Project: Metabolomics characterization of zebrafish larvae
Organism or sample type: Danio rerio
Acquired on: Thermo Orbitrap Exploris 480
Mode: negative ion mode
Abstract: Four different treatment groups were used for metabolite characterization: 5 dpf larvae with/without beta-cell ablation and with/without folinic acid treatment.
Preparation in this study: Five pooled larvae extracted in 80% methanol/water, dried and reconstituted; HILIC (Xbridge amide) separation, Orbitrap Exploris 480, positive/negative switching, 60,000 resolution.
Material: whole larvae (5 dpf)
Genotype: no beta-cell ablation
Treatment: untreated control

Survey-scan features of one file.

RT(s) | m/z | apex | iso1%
127 | 327.233 | 2.2e7 | 23
127 | 264.127 | 4.8e6 | 12
127 | 262.112 | 2.9e6 | 12
127 | 199.007 | 2.5e6 | 9
127 | 350.201 | 9.4e5 | 17
127 | 529.284 | 8.0e5 | 32
128 | 301.217 | 3.9e6 | 21
128 | 320.154 | 1.5e6 | 14
128 | 348.185 | 7.9e5 | 22
129 | 250.112 | 4.3e6 | 11
129 | 103.040 | 3.2e6 | -
129 | 309.171 | 2.2e6 | 18
129 | 171.012 | 1.1e6 | -
130 | 277.181 | 2.6e6 | 19
130 | 327.127 | 2.4e6 | 19
130 | 253.217 | 9.0e5 | -
131 | 172.007 | 2.6e7 | 7
131 | 318.138 | 2.0e6 | 16
132 | 279.233 | 4.7e6 | 19
132 | 269.212 | 4.0e6 | 16
132 | 297.244 | 2.0e6 | -
132 | 227.202 | 1.9e6 | 15
132 | 249.150 | 1.5e6 | 15
132 | 301.121 | 1.3e6 | 12
132 | 329.249 | 1.0e6 | 22
132 | 384.149 | 8.6e5 | 24
132 | 116.929 | 8.5e5 | -
132 | 293.176 | 3.5e7 | 19
132 | 255.233 | 1.5e7 | 18
132 | 248.096 | 5.8e6 | 11
132 | 605.406 | 4.5e6 | 37
132 | 329.047 | 4.0e6 | 12
132 | 236.105 | 3.7e6 | 14
132 | 221.155 | 2.1e6 | 15
132 | 375.052 | 1.1e6 | 16
132 | 372.053 | 1.1e6 | 13
132 | 199.170 | 1.0e6 | 14
132 | 322.169 | 1.0e6 | 15
132 | 253.123 | 1.0e6 | 22
132 | 325.202 | 1.0e6 | 24
132 | 299.202 | 9.5e5 | 21
132 | 336.185 | 9.2e5 | 14
132 | 227.997 | 9.1e5 | -
132 | 334.169 | 8.5e5 | 15
132 | 577.374 | 7.8e5 | 30
133 | 153.473 | 1.3e6 | -
133 | 311.223 | 1.0e6 | 22
134 | 294.138 | 1.3e6 | 11
134 | 241.181 | 1.0e6 | 13
134 | 298.239 | 7.4e5 | 19
135 | 374.245 | 2.0e6 | 23
135 | 356.171 | 7.7e5 | -
136 | 313.079 | 2.5e6 | 22
136 | 171.139 | 1.4e6 | 12
136 | 417.250 | 1.3e6 | 28
136 | 343.170 | 9.1e5 | 22
137 | 531.299 | 5.1e7 | 31
137 | 239.060 | 5.1e6 | -
137 | 313.112 | 3.1e6 | 15
137 | 247.044 | 1.2e6 | -
137 | 283.192 | 1.1e6 | 15
137 | 534.299 | 7.4e5 | 17
137 | 165.041 | 1.5e6 | -
137 | 297.047 | 7.8e5 | -
139 | 161.914 | 1.2e6 | -
139 | 239.092 | 7.8e5 | -
139 | 197.118 | 1.2e6 | 15
139 | 283.109 | 8.4e5 | 16
139 | 292.122 | 8.1e5 | 12
140 | 117.046 | 9.0e6 | 7
140 | 254.049 | 1.2e6 | 15
140 | 282.252 | 8.7e5 | -
141 | 253.145 | 2.1e6 | 16
141 | 209.155 | 1.0e6 | 13
141 | 129.056 | 3.2e6 | 6
143 | 381.192 | 6.1e6 | 23
143 | 878.497 | 6.0e6 | 61
143 | 143.108 | 3.4e6 | 10
143 | 206.082 | 2.8e6 | 13
143 | 222.081 | 2.1e6 | 8
143 | 213.150 | 1.5e6 | 14
143 | 444.187 | 9.7e5 | 19
143 | 281.249 | 4.2e6 | -
143 | 219.031 | 2.9e6 | 4
143 | 233.046 | 2.8e6 | 6
143 | 223.028 | 2.0e6 | -
143 | 491.208 | 1.1e6 | 39
143 | 180.067 | 1.0e6 | -
143 | 389.218 | 9.6e5 | 20
143 | 220.065 | 8.0e5 | 7
144 | 299.096 | 1.9e6 | 14
145 | 242.049 | 1.6e6 | 10
145 | 209.554 | 8.5e5 | 19
147 | 228.034 | 1.3e7 | 10
147 | 308.154 | 7.7e5 | 12
147 | 227.092 | 7.4e5 | 10
148 | 118.049 | 1.5e6 | 6
149 | 266.107 | 1.6e6 | 17
149 | 214.029 | 7.6e5 | -
149 | 311.071 | 7.6e5 | -
